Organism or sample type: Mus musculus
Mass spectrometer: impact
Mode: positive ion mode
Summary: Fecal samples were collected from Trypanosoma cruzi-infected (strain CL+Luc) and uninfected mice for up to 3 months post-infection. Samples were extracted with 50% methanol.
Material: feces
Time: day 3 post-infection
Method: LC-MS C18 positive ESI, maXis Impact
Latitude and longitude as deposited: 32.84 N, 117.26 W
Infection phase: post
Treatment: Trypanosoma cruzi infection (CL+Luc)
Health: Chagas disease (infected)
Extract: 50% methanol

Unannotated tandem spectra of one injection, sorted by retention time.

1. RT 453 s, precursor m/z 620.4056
s [> 20 %]	117.0954, 584.3829, 131.0741, 175.1361, 584.8876, 157.1282, 233.1782, 405.2108, 617.3899, 591.8902, 157.1080, 165.0911, 347.1712, 313.2044, 291.2155, 540.0051, 591.3952, 463.2542

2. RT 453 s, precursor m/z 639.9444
s [> 20 %]	165.0955, 117.0961, 636.4208, 175.1359, 131.0737, 636.9252, 613.4114, 613.9148, 606.4017
m [5–20 %]	469.3602, 606.8966, 623.3570, 103.0442, 186.1259, 313.1997, 449.2429, 391.1949, 507.2787

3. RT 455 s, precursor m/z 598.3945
s [> 20 %]	175.1367, 117.0949, 562.3715, 419.2282, 233.1784, 477.2618, 569.3782, 562.8768, 157.1268, 535.3093, 361.1858, 131.0744, 103.0426, 389.2525, 569.8857, 313.1972, 371.2417, 87.0504

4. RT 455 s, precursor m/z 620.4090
s [> 20 %]	117.0943, 165.0942, 175.1376, 591.3915, 540.0084, 591.8943, 584.3892, 521.2917, 131.0732, 313.1996, 103.0449, 108.0912, 463.2495, 115.0802, 405.2119, 347.1712, 233.1768, 157.1060

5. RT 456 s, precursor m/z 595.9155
s [> 20 %]	117.0960, 175.1370, 569.3777, 361.1844, 419.2273, 593.3496, 233.1772, 103.0439, 562.3705, 477.2661, 99.0842, 535.3107, 569.8788, 303.1455, 313.1985, 389.2576, 186.1281, 157.1230

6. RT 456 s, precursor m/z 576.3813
s [> 20 %]	117.0944, 547.3621, 175.1368, 375.2017, 547.8626, 491.2809, 233.1764, 433.2411, 540.3621, 115.0789, 103.0439, 157.1262, 549.3184, 131.0735, 276.0682, 99.0831, 540.8552, 317.1594

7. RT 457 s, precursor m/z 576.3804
s [> 20 %]	117.0954, 433.2439, 547.3669, 491.2795, 313.2004, 276.0679, 175.1366, 547.8674, 103.0431, 375.2024, 549.3223
m [5–20 %]	317.1570, 389.2581, 233.1788, 79.0706, 115.0779, 157.1255, 331.2146

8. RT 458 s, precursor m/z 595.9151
s [> 20 %]	117.0951, 175.1358, 569.3816, 593.3478, 535.3117, 419.2263, 361.1884, 477.2636, 103.0433, 99.0855, 87.0507, 233.1767, 131.0761, 157.1238, 389.2555, 151.0790, 592.3978, 569.8785

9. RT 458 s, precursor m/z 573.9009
s [> 20 %]	117.0953, 276.0680, 175.1364, 547.3643, 433.2404, 491.2804, 103.0445, 549.3268, 99.0864, 375.2021, 313.2036, 233.1778, 157.1268, 87.0483, 161.0862, 108.0905, 547.8704
m [5–20 %]	115.0784

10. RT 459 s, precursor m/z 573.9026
s [> 20 %]	117.0948, 547.3660, 433.2385, 276.0671, 375.2015, 175.1354, 103.0441, 161.0836, 233.1742, 549.3232, 317.1564, 87.0497, 491.2782, 99.0863, 331.2135, 570.3832, 550.3307, 255.1578

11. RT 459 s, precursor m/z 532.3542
s [> 20 %]	496.3316, 496.8360, 497.3346, 131.0746
m [5–20 %]	497.8311, 117.0945, 429.2839, 331.2207, 403.2345, 529.3169, 175.1344, 529.3912, 230.1235, 389.2531

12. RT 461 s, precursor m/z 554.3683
s [> 20 %]	525.3544, 525.8500, 117.0938, 145.0907, 313.2821, 447.2609, 131.0757, 87.0486, 389.2160, 157.1283, 505.3005, 175.1407, 526.8548
m [5–20 %]	117.0582, 526.3679, 331.1750, 545.3742, 99.0843

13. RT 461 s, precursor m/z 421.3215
s [> 20 %]	165.0944
m [5–20 %]	205.1244, 137.0633, 201.1647, 137.0991, 159.1187, 161.1362, 166.0975, 81.0744, 175.1512, 203.1134, 147.1199, 189.1671, 145.1049, 95.0901, 109.1037, 149.1004, 135.1255

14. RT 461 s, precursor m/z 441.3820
s [> 20 %]	165.0948, 135.1214, 147.1222, 109.1057, 121.1053, 107.0894, 205.1255
m [5–20 %]	119.0892, 95.0902, 203.1827, 105.0743, 161.1363, 133.1053, 163.1522, 177.0949, 175.1521, 123.1209, 189.1661

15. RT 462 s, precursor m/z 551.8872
s [> 20 %]	525.3511, 117.0947, 175.1347, 505.3008, 117.0584, 525.8557, 487.3208, 389.2162, 331.1740, 313.2022, 447.2824, 255.1571, 131.0728, 550.3282, 87.0485
m [5–20 %]	147.1202, 447.2528, 526.8493

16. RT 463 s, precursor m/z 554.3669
s [> 20 %]	525.3535, 525.8501, 313.2751, 117.0597, 117.0947, 389.2159, 447.2562, 447.2958, 331.1770, 331.2122, 145.0899, 175.1342, 505.3004, 448.2603, 233.1783, 147.1207, 99.0817
m [5–20 %]	175.1051

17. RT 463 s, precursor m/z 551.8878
s [> 20 %]	525.3551, 447.2559, 117.0592, 117.0938, 175.1368, 525.8513, 313.2021, 331.1698, 389.2551, 313.2771
m [5–20 %]	505.2965, 389.2195, 371.2296, 186.1256, 255.1618, 175.1042

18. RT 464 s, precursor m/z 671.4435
s [> 20 %]	131.0737, 117.0951, 175.1344, 635.4178, 635.9182, 233.1795, 447.2924, 636.4267, 291.2185, 623.3676, 103.0809, 642.4220
m [5–20 %]	669.4182, 81.0364, 389.2553, 157.1267, 99.0857, 115.0774

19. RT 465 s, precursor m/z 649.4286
s [> 20 %]	117.0961, 613.4080, 131.0746, 613.9042, 335.2553, 175.1400, 620.4095, 103.0801, 233.1785, 108.0908, 647.4532, 647.4055, 87.0493
m [5–20 %]	521.2924, 313.1991, 647.3496, 646.4280, 132.0767

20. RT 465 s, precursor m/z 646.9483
s [> 20 %]	117.0959, 335.2584, 175.1365, 131.0750, 613.4077, 613.9106, 643.4390, 233.1776, 389.2514, 645.3969
m [5–20 %]	279.2375, 620.4111, 103.0417, 118.0990, 191.0938, 331.2116, 133.0921, 89.0637

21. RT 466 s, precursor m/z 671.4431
s [> 20 %]	175.1366, 117.0957, 623.3606, 233.1791, 642.4210, 331.2082, 507.2784, 313.2011, 348.2881, 389.2527, 449.2371, 103.0442, 157.1270, 333.1539, 391.1927, 131.0745, 565.3242, 87.0498

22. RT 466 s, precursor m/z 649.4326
s [> 20 %]	175.1368, 117.0953, 335.2596, 233.1767, 157.1255, 313.2001, 389.2507, 620.9208, 103.0430, 579.3398, 647.4282, 99.0863, 115.0800, 131.0738, 613.3989, 620.4135, 521.2982, 108.0909

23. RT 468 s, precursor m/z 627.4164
s [> 20 %]	117.0958, 175.1363, 598.3984, 477.2644, 103.0436, 361.1839, 593.3512, 233.1772, 389.2501, 99.0846, 157.1076, 419.2247, 131.0753, 535.3087, 108.0905, 255.1579, 87.0493, 599.4056

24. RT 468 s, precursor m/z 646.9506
s [> 20 %]	117.0954, 175.1371, 103.0440, 233.1787, 643.4380, 620.4064, 405.2132, 389.2480, 115.0797, 463.2515, 99.0864, 157.1266, 313.2021, 87.0501, 637.3751
m [5–20 %]	191.0969, 521.2982, 347.1696

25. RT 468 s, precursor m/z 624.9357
s [> 20 %]	622.0289, 117.0954, 175.1377
m [5–20 %]	623.0292, 233.1775, 419.2291, 598.3998, 103.0450, 598.9030, 593.3512, 361.1860, 131.0749, 115.0804, 535.3115, 108.0911, 99.0849, 331.2130, 157.1268

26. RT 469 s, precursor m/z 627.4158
s [> 20 %]	117.0953, 175.1355, 419.2280, 361.1882, 535.3093, 598.9035, 593.3524, 233.1777, 598.3997, 477.2715, 389.2538, 313.1996, 103.0420, 99.0857, 255.1570, 157.1252, 186.1273, 478.2758

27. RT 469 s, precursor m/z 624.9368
s [> 20 %]	622.0317, 117.0952, 175.1365
m [5–20 %]	419.2273, 623.0348, 233.1781, 535.3115, 99.0848, 598.4004, 115.0818, 477.2679, 621.4163, 103.0433, 205.1129, 593.3534, 598.9033, 361.1827, 157.1063

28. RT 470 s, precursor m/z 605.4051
s [> 20 %]	165.0951, 117.0956, 175.1379
m [5–20 %]	433.2456, 103.0448, 491.2825, 157.1267, 549.3259, 375.2023, 576.3848, 576.8849, 99.0844, 233.1764, 431.3910, 603.4091, 313.2020, 87.0486, 317.1587

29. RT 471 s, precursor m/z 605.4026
s [> 20 %]	165.0945, 117.0952, 433.2392, 175.1374, 576.3839, 375.1994, 233.1767, 491.2879
m [5–20 %]	549.3239, 103.0434, 576.8921, 313.2013, 389.2496, 602.3884, 157.1086, 157.1280, 603.3228, 99.0865

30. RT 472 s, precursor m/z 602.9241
s [> 20 %]	165.0941, 175.1377, 576.3912, 117.0956, 433.2405, 233.1778, 375.2012, 549.3242, 491.2838, 317.1591, 599.4070, 103.0448, 313.2000, 161.0831, 255.1617, 459.2534, 339.2954, 197.1231

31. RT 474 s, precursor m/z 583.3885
s [> 20 %]	339.2903, 554.3743, 145.0901, 117.0952, 389.2162, 389.2530, 554.8757, 175.1352, 505.3051, 447.2512, 233.1763, 117.0596, 564.3452
m [5–20 %]	118.0976, 487.3197, 563.3529, 313.1967, 547.3701

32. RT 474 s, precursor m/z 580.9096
s [> 20 %]	554.3755, 117.0957, 175.1371, 339.2907, 145.0885, 554.8718, 389.2167, 447.2555, 331.2133, 447.2977, 563.3458, 505.3094, 577.3547, 233.1801, 545.3600, 331.1768, 577.8979, 117.0582

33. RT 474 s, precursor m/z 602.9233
s [> 20 %]	117.0965, 433.2468, 265.0464, 165.0948, 131.0733, 491.2822, 339.2905, 599.9118, 175.1402, 375.1998, 465.2982, 549.3257, 459.2570, 599.4024, 233.1816, 569.8764, 447.2969, 107.0894

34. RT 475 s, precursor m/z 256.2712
s [> 20 %]	102.0953, 88.0812, 144.1422, 116.1127

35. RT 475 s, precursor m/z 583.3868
s [> 20 %]	554.3785, 339.2897, 145.0921, 554.8741, 117.0949, 447.2596, 505.3003, 390.2201, 563.3418, 175.1367, 117.0571, 233.1777, 331.1773, 555.3679, 389.2191, 564.3402, 99.0850, 371.2340

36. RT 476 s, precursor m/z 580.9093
s [> 20 %]	554.3716, 554.8733, 145.0902, 117.0949, 175.1376, 389.2149, 447.2943, 505.2989, 563.3527, 389.2522, 339.2936, 447.2530, 115.0788, 313.2005, 233.1797, 157.1077, 157.1295, 577.8916

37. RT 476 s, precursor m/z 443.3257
s [> 20 %]	151.0796, 191.1097, 165.0943
m [5–20 %]	205.1274, 161.1339, 152.0851, 135.1198, 109.1083, 149.0986, 95.0883
w [≤ 5 %]	175.0805, 163.1519, 177.0938, 203.1095, 189.0976

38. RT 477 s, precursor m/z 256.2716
s [> 20 %]	102.0962, 88.0823, 186.1872, 116.1117, 158.1551

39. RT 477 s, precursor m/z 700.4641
s [> 20 %]	117.0949, 175.1364, 233.1760, 103.0448, 391.1949, 681.3986, 389.2558, 333.1512, 565.3199, 623.3658, 313.2036, 131.0728, 108.0918, 671.4482, 99.0848, 215.1507, 507.2771, 186.1258

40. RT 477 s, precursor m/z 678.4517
s [> 20 %]	117.0951, 175.1372, 131.0743, 233.1765, 389.2552, 642.4225, 157.1255, 186.1297, 463.2503, 649.4308, 637.3813, 521.2892, 115.0806, 87.0494, 405.2054, 108.0917, 649.9330, 157.1086

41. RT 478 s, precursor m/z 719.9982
s [> 20 %]	716.4789, 175.1377, 117.0956, 716.9768, 233.1783, 157.1065, 99.0854, 717.4802, 715.9738
m [5–20 %]	157.1268, 108.0899, 115.0788, 306.2825, 377.1825, 103.0436, 186.1276, 87.0501, 291.2170

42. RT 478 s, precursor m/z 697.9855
s [> 20 %]	117.0957, 175.1361, 694.4568, 233.1787, 623.3619, 681.4067, 103.0431, 99.0854, 157.1271, 694.9609, 313.1994, 371.2421, 449.2406, 331.2142, 87.0505, 115.0800, 333.1555, 391.1961

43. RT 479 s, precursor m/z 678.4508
s [> 20 %]	117.0954, 175.1367, 579.3324, 103.0438, 637.3816, 157.1058, 233.1784, 463.2512, 347.1672, 405.2116, 99.0849, 649.4329, 521.2961, 157.1258, 313.1986
m [5–20 %]	389.2509, 371.2383, 186.1275

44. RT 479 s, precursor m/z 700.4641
s [> 20 %]	117.0950, 175.1369, 233.1772, 681.4049, 623.3614, 389.2516, 157.1254, 103.0430, 391.1981, 157.1068, 565.3169, 186.1287, 333.1543, 99.0844, 313.1978, 108.0906
m [5–20 %]	507.2823, 87.0500

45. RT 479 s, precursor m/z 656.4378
s [> 20 %]	117.0954, 175.1363, 233.1793, 103.0437, 477.2732, 361.1872, 186.1275, 535.3104, 87.0499, 419.2283, 651.3961, 313.2018, 620.4142, 627.4213, 447.2948
m [5–20 %]	291.2194, 157.1065, 99.0838

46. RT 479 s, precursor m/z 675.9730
s [> 20 %]	175.1366, 117.0952, 233.1765, 103.0436, 672.4514, 99.0857, 649.4276, 463.2498, 637.3784, 405.2126, 521.2995, 579.3352, 291.2205, 157.1242, 115.0800, 108.0903, 347.1700
m [5–20 %]	157.1075

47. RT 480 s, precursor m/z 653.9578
s [> 20 %]	175.1361, 117.0955, 233.1774, 651.3929, 103.0444, 477.2675, 627.4210, 115.0788, 99.0850, 361.1870, 593.3560, 419.2254, 627.9257, 535.3094, 87.0489
m [5–20 %]	389.2581, 157.1251, 652.4043

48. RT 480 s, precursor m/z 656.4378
s [> 20 %]	117.0950, 175.1361, 233.1793, 651.3887, 103.0424, 477.2689, 419.2212, 535.3053, 186.1275, 361.1844, 389.2559, 313.2001, 447.2930, 627.9207, 157.1255, 593.3574, 87.0484, 627.4235

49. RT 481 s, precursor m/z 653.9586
s [> 20 %]	117.0949, 175.1367, 103.0440, 593.3494, 651.3978, 233.1804, 419.2243, 361.1856, 157.1250, 627.9244, 477.2644, 627.4218, 313.2002, 157.1102, 389.2549, 447.2971, 108.0913, 147.0684

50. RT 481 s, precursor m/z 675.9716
s [> 20 %]	175.1353, 672.4455, 117.0944, 233.1772, 579.3380, 405.2108, 521.2945, 672.9464, 103.0423, 186.1300, 389.2576, 637.3748, 313.1986, 157.1260, 87.0496, 115.0791, 447.2942, 463.2486

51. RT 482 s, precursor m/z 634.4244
s [> 20 %]	117.0952, 175.1365, 433.2426, 605.4078, 103.0435, 549.3254, 375.2009, 607.3661, 491.2827, 313.2005, 389.2502, 87.0499, 233.1792, 115.0799, 605.9163, 108.0907, 99.0847, 179.1027

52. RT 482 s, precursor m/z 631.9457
s [> 20 %]	117.0950, 175.1371, 433.2446, 605.4067, 549.3262, 103.0436, 389.2591, 157.1258, 491.2845, 108.0909, 605.9086, 447.2942, 313.1986, 233.1781, 607.3658, 87.0482, 317.1577, 157.1099

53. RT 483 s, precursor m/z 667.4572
s [> 20 %]	175.1371, 664.4132, 117.0956, 131.0744, 103.0435, 665.4901, 665.4187, 663.9190, 233.1781, 634.9136, 634.4056, 99.0843, 115.0798, 579.3417, 405.2089, 521.2919, 664.9144, 627.9153

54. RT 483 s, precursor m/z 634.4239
s [> 20 %]	117.0955, 433.2436, 605.4062, 175.1376, 103.0430, 375.2017, 313.2001, 605.9141, 491.2845, 549.3262, 389.2506, 447.2927, 99.0858, 607.3679, 317.1598, 115.0805, 157.1265, 434.2479

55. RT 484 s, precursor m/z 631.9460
s [> 20 %]	175.1360, 117.0948, 607.3674, 628.4266, 491.2833, 605.4119, 233.1797, 549.3265, 375.1992, 389.2522, 317.1611, 157.1251, 628.9284, 313.1999, 629.4293, 103.0431, 605.9083, 492.2873

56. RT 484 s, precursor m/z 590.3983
s [> 20 %]	554.3734, 554.8748, 131.0743, 117.0945, 532.6913
m [5–20 %]	555.3734, 175.1360, 555.8810, 587.3785, 331.2068, 588.3489, 99.0842, 573.3487, 115.0788, 310.3119, 447.2986, 588.4368, 159.1228

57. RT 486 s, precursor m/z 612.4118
s [> 20 %]	117.0955, 583.3962, 389.2199, 175.1386, 233.1792, 583.8971, 108.0907, 87.0501, 447.2652, 447.2992, 313.2059, 115.0782, 505.3388
m [5–20 %]	157.1253, 175.1027, 331.2096, 99.0863, 584.3887

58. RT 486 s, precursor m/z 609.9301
s [> 20 %]	117.0954, 175.1367, 117.0588, 583.8910, 583.3889, 447.2584, 548.0261, 505.2885, 607.0536, 607.4075, 331.1778, 87.0494, 371.2418, 447.2942, 563.3546, 389.2190, 99.0870, 233.1726

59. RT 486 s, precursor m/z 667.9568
s [> 20 %]	131.0742, 117.0954, 634.4149, 664.9326, 665.4249, 634.9140, 664.4323, 103.0812, 115.0799, 175.1371, 665.4883, 635.4127, 405.2208, 628.4160, 313.2058
m [5–20 %]	189.1156, 133.0895, 666.4078

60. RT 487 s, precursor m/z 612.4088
s [> 20 %]	117.0955, 583.3959, 175.1367, 505.2994, 563.3380, 447.2605, 583.8967, 584.3912, 389.2180, 389.2506, 331.1768, 371.2119, 313.2031, 447.2994, 117.0593, 157.1080, 186.1265
m [5–20 %]	81.0375

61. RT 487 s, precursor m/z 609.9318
s [> 20 %]	117.0958, 583.4009, 447.2583, 175.1366, 583.8971, 606.4073, 115.0798, 331.2114, 389.2191, 255.1626, 331.1833, 563.3362, 157.1228, 505.2977, 313.2018, 505.3378, 447.3021, 233.1776

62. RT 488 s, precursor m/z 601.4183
s [> 20 %]	337.2074, 447.2591
m [5–20 %]	563.3442, 319.1950, 117.0962, 117.0585, 175.1379, 599.4196, 338.2098, 505.3004, 389.2178, 325.2132, 355.2190, 233.1766, 598.4420, 320.2015, 99.0856, 448.2635

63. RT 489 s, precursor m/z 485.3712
s [> 20 %]	321.2789, 483.3756
m [5–20 %]	322.2842, 482.3742
w [≤ 5 %]	483.2507

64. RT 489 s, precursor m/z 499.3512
s [> 20 %]	497.3607, 497.3240, 482.3371, 481.3322
m [5–20 %]	483.3400, 496.3473, 87.0475, 497.2312

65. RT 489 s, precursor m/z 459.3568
s [> 20 %]	165.0950
m [5–20 %]	457.3500, 205.1251, 166.0977, 149.1000, 191.1097, 177.0964, 95.0918, 413.3437, 137.0991
w [≤ 5 %]	419.1246, 162.0272, 135.1171, 163.1144, 219.1421, 93.0758, 442.3414

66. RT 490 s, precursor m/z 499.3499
s [> 20 %]	497.3590, 497.3200, 481.3303, 497.2826
m [5–20 %]	482.3305, 497.2396

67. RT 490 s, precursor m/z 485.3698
s [> 20 %]	483.3813, 321.2780
m [5–20 %]	482.3629, 482.2605
w [≤ 5 %]	322.2845, 483.2598

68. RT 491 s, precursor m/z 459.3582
s [> 20 %]	165.0943, 457.3506
m [5–20 %]	205.1261, 177.0942, 166.0963, 107.0898, 191.1103, 133.1053, 197.0836, 203.1110, 163.1139, 149.1369, 151.0762, 149.1001, 413.3409, 161.1363, 135.1203, 459.3538

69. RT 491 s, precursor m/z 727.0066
s [> 20 %]	117.0950, 175.1365, 723.4820, 233.1767, 115.0794, 681.4031, 157.1251, 103.0434, 389.2518, 623.3648, 157.1073, 723.9890, 447.2941
m [5–20 %]	99.0849, 291.2176, 186.1266, 158.0797, 722.9806

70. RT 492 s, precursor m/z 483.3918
s [> 20 %]	481.3660, 481.2569, 321.2795, 480.3157
m [5–20 %]	481.3097, 165.0967, 399.3251, 451.3550, 322.2838, 453.3730, 400.3256
w [≤ 5 %]	257.0825

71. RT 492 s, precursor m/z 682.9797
s [> 20 %]	117.0949, 175.1362, 233.1783, 186.1297, 157.1243, 651.3942, 147.0683, 389.2500, 477.2683, 419.2279, 99.0860, 157.1085, 291.2183, 205.1101, 103.0446
m [5–20 %]	593.3542, 535.3065, 679.4451

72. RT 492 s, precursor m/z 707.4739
s [> 20 %]	117.0954, 175.1364, 233.1777, 103.0443, 405.2105, 695.4160, 186.1281, 579.3365, 637.3730, 347.1710, 463.2496, 389.2501, 157.1067, 696.4217, 115.0796, 313.2009, 163.1008
m [5–20 %]	255.1590

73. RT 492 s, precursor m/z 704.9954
s [> 20 %]	117.0953, 175.1361, 701.4722, 186.1273, 233.1755, 637.3762, 389.2521, 579.3371, 447.2977, 157.1082, 313.2006, 695.4161, 115.0810, 87.0483, 521.2956, 463.2538, 99.0860, 696.4245

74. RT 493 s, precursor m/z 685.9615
s [> 20 %]	117.0952, 175.1361, 477.2663, 651.3947, 233.1765, 419.2247, 361.1879, 157.1072, 186.1279, 157.1255, 593.3470, 103.0429, 535.3086, 447.2915, 313.1988, 255.1605, 87.0489, 99.0852
